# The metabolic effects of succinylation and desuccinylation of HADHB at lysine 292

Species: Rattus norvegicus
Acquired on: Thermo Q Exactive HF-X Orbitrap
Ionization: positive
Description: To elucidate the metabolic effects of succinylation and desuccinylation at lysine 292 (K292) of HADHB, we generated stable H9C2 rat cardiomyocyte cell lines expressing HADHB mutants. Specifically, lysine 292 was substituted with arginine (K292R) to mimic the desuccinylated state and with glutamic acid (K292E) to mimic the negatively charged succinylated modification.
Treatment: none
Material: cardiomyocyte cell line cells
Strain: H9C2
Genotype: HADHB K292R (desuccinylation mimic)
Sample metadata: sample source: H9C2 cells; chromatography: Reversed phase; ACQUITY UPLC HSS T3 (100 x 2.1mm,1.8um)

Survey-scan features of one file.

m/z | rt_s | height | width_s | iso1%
89.0681 | 571 | 6.8e5 | 10 | -
133.9746 | 572 | 6.4e5 | 9 | -
197.1537 | 573 | 5.5e5 | 8 | -
380.3094 | 573 | 5.3e5 | 14 | -
129.4917 | 573 | 5.2e5 | 6 | -
89.5046 | 573 | 6.1e5 | 7 | -
208.0166 | 573 | 5.6e5 | 15 | -
90.0748 | 574 | 8.4e5 | 29 | -
106.5394 | 574 | 6.8e5 | 19 | -
140.1151 | 574 | 5.8e5 | 5 | -
685.1984 | 575 | 7.2e5 | 8 | -
371.3153 | 575 | 7.0e5 | 9 | -
179.1064 | 575 | 6.4e5 | 3 | -
170.0813 | 575 | 5.8e5 | 8 | -
168.0654 | 575 | 5.6e5 | 6 | -
102.0385 | 576 | 6.5e5 | 17 | -
152.0706 | 576 | 5.6e5 | 17 | -
214.0028 | 577 | 8.2e5 | 26 | -
209.0088 | 577 | 7.0e5 | 12 | -
167.1431 | 577 | 6.3e5 | 11 | -
97.1017 | 577 | 5.6e5 | 4 | -
118.9843 | 578 | 6.2e5 | 4 | -
239.9950 | 578 | 5.8e5 | 19 | -
201.0889 | 579 | 8.2e5 | 38 | -
462.1467 | 579 | 7.3e5 | 25 | -
172.1697 | 579 | 6.2e5 | 15 | -
80.9484 | 580 | 7.4e5 | 28 | -
224.0917 | 580 | 6.0e5 | 7 | -
148.0970 | 580 | 6.0e5 | 24 | -
127.0449 | 581 | 5.4e5 | 4 | -
195.0165 | 581 | 5.0e5 | 5 | -
155.1431 | 582 | 7.2e5 | 5 | -
170.0814 | 582 | 5.2e5 | 8 | -
227.2002 | 582 | 7.7e5 | 17 | -
124.0758 | 582 | 6.2e5 | 13 | -
284.2946 | 582 | 5.2e5 | 6 | -
84.0448 | 584 | 5.6e6 | 9 | -
109.9791 | 584 | 9.3e5 | 31 | -
549.9735 | 584 | 7.4e5 | 19 | -
223.0964 | 584 | 6.7e5 | 19 | -
